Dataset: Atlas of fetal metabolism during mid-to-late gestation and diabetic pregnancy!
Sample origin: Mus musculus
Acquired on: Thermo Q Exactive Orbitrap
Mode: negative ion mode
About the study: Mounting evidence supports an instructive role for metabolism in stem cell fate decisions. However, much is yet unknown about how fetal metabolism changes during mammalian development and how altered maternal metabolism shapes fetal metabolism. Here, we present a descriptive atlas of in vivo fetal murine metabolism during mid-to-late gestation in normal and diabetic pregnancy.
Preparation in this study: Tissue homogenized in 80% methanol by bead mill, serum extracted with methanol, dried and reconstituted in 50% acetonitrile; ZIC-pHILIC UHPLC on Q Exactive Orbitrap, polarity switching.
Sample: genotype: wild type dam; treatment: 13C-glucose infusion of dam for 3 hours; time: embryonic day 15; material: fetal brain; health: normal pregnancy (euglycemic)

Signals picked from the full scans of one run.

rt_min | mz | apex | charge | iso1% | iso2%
8.75 | 149.026 | 4.3e4 | - | - | -
8.75 | 78.976 | 3.9e4 | - | - | -
8.75 | 184.933 | 3.6e4 | - | - | -
8.75 | 350.049 | 3.0e4 | - | - | -
8.75 | 254.053 | 2.8e4 | - | - | -
8.75 | 464.095 | 2.7e4 | - | - | -
8.75 | 177.966 | 2.5e4 | - | - | -
8.75 | 118.997 | 2.4e4 | - | - | -
8.81 | 221.059 | 2.2e5 | - | - | -
8.81 | 303.094 | 9.5e4 | - | - | -
8.81 | 407.106 | 8.5e4 | - | - | -
8.81 | 246.072 | 7.8e4 | - | - | -
8.81 | 103.030 | 6.9e4 | - | - | -
8.81 | 274.140 | 5.6e4 | - | - | -
8.81 | 161.008 | 4.7e4 | - | - | -
8.81 | 231.026 | 3.0e4 | - | - | -
8.86 | 379.007 | 2.2e5 | - | - | -
8.86 | 259.970 | 1.4e5 | - | - | -
8.86 | 476.983 | 1.2e5 | - | - | -
8.86 | 400.988 | 1.1e5 | - | - | -
8.86 | 297.955 | 1.1e5 | - | - | -
8.86 | 364.064 | 1.1e5 | - | - | -
8.86 | 400.041 | 3.6e4 | - | - | -
8.86 | 194.996 | 3.2e4 | - | - | -
8.86 | 230.014 | 2.6e4 | - | - | -
8.86 | 210.007 | 2.5e4 | - | - | -
8.91 | 96.993 | 2.4e5 | - | - | -
8.91 | 672.936 | 1.5e5 | - | - | -
8.91 | 103.002 | 1.5e5 | - | - | -
8.91 | 291.011 | 1.2e5 | - | - | -
8.91 | 574.960 | 1.2e5 | - | - | -
8.91 | 183.030 | 1.2e5 | - | - | -
8.91 | 431.035 | 1.1e5 | - | - | -
8.91 | 182.991 | 9.9e4 | - | - | -
8.91 | 420.020 | 9.7e4 | - | - | -
8.91 | 287.994 | 6.6e4 | - | - | -
8.91 | 96.955 | 6.4e4 | - | - | -
8.91 | 319.036 | 5.8e4 | - | - | -
8.91 | 445.016 | 5.5e4 | - | - | -
8.91 | 377.921 | 5.2e4 | - | - | -
8.91 | 421.004 | 3.3e4 | - | - | -
8.91 | 280.035 | 3.2e4 | - | - | -
8.91 | 231.018 | 1.8e4 | - | - | -
8.97 | 433.941 | 2.2e5 | - | - | -
8.97 | 96.957 | 1.9e5 | - | - | -
8.97 | 523.997 | 1.8e5 | - | - | -
8.97 | 132.994 | 1.7e5 | - | - | -
8.97 | 194.913 | 1.6e5 | - | - | -
8.97 | 357.946 | 1.4e5 | - | - | -
8.97 | 326.988 | 1.1e5 | - | - | -
8.97 | 163.024 | 8.7e4 | - | - | -
8.97 | 770.913 | 7.2e4 | - | - | -
8.97 | 122.905 | 5.9e4 | - | - | -
8.97 | 792.895 | 3.3e4 | - | - | -
9.02 | 387.116 | 2.5e5 | - | - | -
9.02 | 98.972 | 2.1e5 | - | - | -
9.02 | 531.918 | 1.8e5 | - | - | -
9.02 | 140.916 | 1.7e5 | - | - | -
9.02 | 220.883 | 1.1e5 | - | - | -
9.02 | 455.923 | 1.0e5 | - | - | -
9.02 | 118.950 | 9.0e4 | - | - | -
9.02 | 176.909 | 7.7e4 | - | - | -
9.02 | 203.066 | 7.5e4 | - | - | -
9.02 | 182.970 | 7.5e4 | - | - | -
9.02 | 292.936 | 6.7e4 | - | - | -
9.02 | 629.895 | 6.3e4 | - | - | -
9.02 | 261.037 | 5.9e4 | - | - | -
9.02 | 182.996 | 5.3e4 | - | - | -
9.02 | 311.168 | 4.4e4 | - | - | -
9.02 | 235.013 | 4.0e4 | - | - | -
9.02 | 273.001 | 3.5e4 | - | - | -
9.02 | 136.948 | 3.4e4 | - | - | -
9.02 | 342.056 | 3.4e4 | - | - | -
9.02 | 280.012 | 3.3e4 | - | - | -
9.02 | 78.939 | 3.2e4 | - | - | -
9.02 | 325.183 | 2.9e4 | - | - | -
9.07 | 560.139 | 2.4e5 | 1 | 18 | -
9.07 | 284.022 | 2.3e5 | - | - | -
9.07 | 404.052 | 2.3e5 | 1 | 13 | -
9.07 | 414.845 | 2.1e5 | - | - | -
9.07 | 133.017 | 1.9e5 | - | - | -
9.07 | 135.944 | 1.8e5 | - | - | -
9.07 | 118.012 | 1.8e5 | - | - | -
9.07 | 133.976 | 1.7e5 | - | - | -
9.07 | 201.037 | 1.5e5 | - | - | -
9.07 | 397.078 | 1.5e5 | - | - | -
9.07 | 96.965 | 1.4e5 | - | - | -
9.07 | 263.036 | 1.4e5 | - | - | -
9.07 | 238.893 | 1.4e5 | - | - | -
9.07 | 134.059 | 1.3e5 | - | - | -
9.07 | 543.028 | 1.3e5 | - | - | -
9.07 | 135.036 | 1.2e5 | - | - | -
9.07 | 133.998 | 1.1e5 | - | - | -
9.07 | 488.876 | 1.1e5 | - | - | -
9.07 | 182.899 | 9.7e4 | - | - | -
9.07 | 134.020 | 9.4e4 | - | - | -
9.07 | 610.798 | 8.8e4 | - | - | -
9.07 | 137.939 | 7.5e4 | - | - | -
9.07 | 268.983 | 7.5e4 | - | - | -
9.07 | 382.994 | 7.0e4 | - | - | -
